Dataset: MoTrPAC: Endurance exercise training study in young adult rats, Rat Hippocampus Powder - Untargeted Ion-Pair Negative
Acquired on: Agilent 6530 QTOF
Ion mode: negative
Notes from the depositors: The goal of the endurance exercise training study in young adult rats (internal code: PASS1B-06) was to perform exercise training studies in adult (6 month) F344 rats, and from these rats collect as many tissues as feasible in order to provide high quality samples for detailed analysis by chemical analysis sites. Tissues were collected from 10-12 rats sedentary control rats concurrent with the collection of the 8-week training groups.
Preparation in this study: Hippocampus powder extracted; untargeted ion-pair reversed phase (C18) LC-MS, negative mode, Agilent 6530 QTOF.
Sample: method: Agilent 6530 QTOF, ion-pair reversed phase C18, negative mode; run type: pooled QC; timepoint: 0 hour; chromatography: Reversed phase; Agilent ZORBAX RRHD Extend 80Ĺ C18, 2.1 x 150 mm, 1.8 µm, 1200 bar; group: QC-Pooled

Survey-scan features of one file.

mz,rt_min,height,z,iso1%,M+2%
589.071,3.54,2.9e3,-,-,-
425.063,3.54,2.9e3,1,22,-
440.028,3.54,1.7e3,-,-,-
591.073,3.54,1.7e3,-,-,-
507.066,3.54,1.6e3,-,-,-
445.033,3.54,1.2e3,-,-,-
465.018,3.54,1.2e3,-,-,-
715.126,3.54,9.1e2,-,-,-
847.198,3.55,2.9e3,1,31,-
825.216,3.55,2.7e3,1,39,-
588.067,3.55,2.6e3,-,-,-
633.125,3.55,2.5e3,-,-,-
349.076,3.55,1.5e3,-,-,-
385.010,3.55,1.4e3,-,-,-
525.039,3.55,9.2e2,-,-,-
803.234,3.57,1.9e3,1,60,-
742.139,3.57,9.4e2,-,-,-
635.078,3.57,9.4e2,-,-,-
726.170,3.59,1.8e3,-,-,-
636.074,3.59,1.7e3,1,35,-
720.153,3.59,1.7e3,-,-,-
467.039,3.59,1.7e3,1,45,-
639.082,3.59,1.4e3,-,-,-
738.127,3.59,1.2e3,-,-,-
704.188,3.59,9.5e2,-,-,-
929.144,3.59,9.5e2,-,-,-
889.190,3.60,1.3e3,-,-,-
337.062,3.60,1.2e3,-,-,-
800.096,3.60,1.0e3,-,-,-
365.005,3.60,9.5e2,-,-,-
1079.939,3.62,4.3e3,1,36,-
799.090,3.62,9.6e2,-,-,-
351.014,3.62,9.4e2,-,-,-
349.019,3.65,1.9e3,-,-,-
599.127,3.65,1.1e3,1,34,-
98.025,3.67,1.6e3,-,-,-
415.131,3.69,2.4e3,1,22,-
133.924,3.69,1.3e3,-,-,-
165.960,3.69,1.2e3,-,-,-
617.099,3.70,1.5e3,-,-,-
346.013,3.72,1.4e3,-,-,-
243.977,3.72,1.3e3,-,-,-
130.929,3.74,1.1e3,-,-,-
185.972,3.74,1.1e3,-,-,-
227.961,3.75,3.8e3,-,-,-
478.099,3.75,1.1e3,-,-,-
293.100,3.77,1.3e3,-,-,-
332.049,3.77,1.0e3,-,-,-
184.972,3.79,3.3e3,-,-,-
247.973,3.80,1.6e3,-,-,-
246.973,3.84,3.8e3,-,-,-
100.934,3.84,3.7e3,-,-,-
181.976,3.85,1.7e3,-,-,-
353.028,3.85,1.6e3,-,-,-
500.081,3.92,1.1e3,-,-,-
693.028,3.94,1.0e3,-,-,-
315.081,3.97,2.4e3,-,-,-
718.019,3.99,1.3e3,1,60,-
1037.931,4.02,3.0e3,-,-,-
700.044,4.02,1.8e3,-,-,-
678.063,4.02,1.6e3,-,-,-
721.023,4.02,9.5e2,-,-,-
515.045,4.04,1.9e3,1,51,-
429.137,4.04,1.6e3,-,-,-
722.029,4.04,9.9e2,-,-,-
1079.940,4.05,1.5e3,-,-,-
884.046,4.05,1.4e3,1,52,-
707.064,4.05,9.8e2,-,-,-
1033.986,4.07,1.3e3,-,-,-
725.034,4.07,1.0e3,1,52,-
1040.038,4.09,1.3e3,1,35,-
537.026,4.09,1.0e3,-,-,-
158.939,4.12,1.8e3,-,-,-
1038.932,4.14,1.1e3,-,-,-
712.230,4.14,9.3e2,-,-,-
415.123,4.17,1.6e3,-,-,-
1080.943,4.17,9.0e2,-,-,-
586.106,4.18,9.1e2,-,-,-
472.999,4.22,1.4e3,-,-,-
601.070,4.22,1.2e3,-,-,-
650.999,4.22,9.2e2,-,-,-
320.988,4.25,2.2e3,-,-,-
317.981,4.25,1.5e3,-,-,-
622.001,4.25,1.5e3,-,-,-
318.988,4.27,1.3e3,-,-,-
639.974,4.27,9.4e2,-,-,-
303.015,4.27,9.1e2,-,-,-
133.924,4.28,2.3e3,-,-,-
318.986,4.28,1.9e3,-,-,-
113.926,4.28,1.7e3,-,-,-
88.041,4.28,9.8e2,-,-,-
100.934,4.30,4.3e3,-,-,-
442.069,4.32,1.3e3,-,-,-
126.967,4.32,1.3e3,-,-,-
1053.037,4.32,9.7e2,-,-,-
169.955,4.33,1.2e3,-,-,-
643.985,4.33,1.0e3,-,-,-
498.173,4.38,2.0e3,1,38,-
365.136,4.43,1.5e3,-,-,-
1038.934,4.45,1.0e3,-,-,-
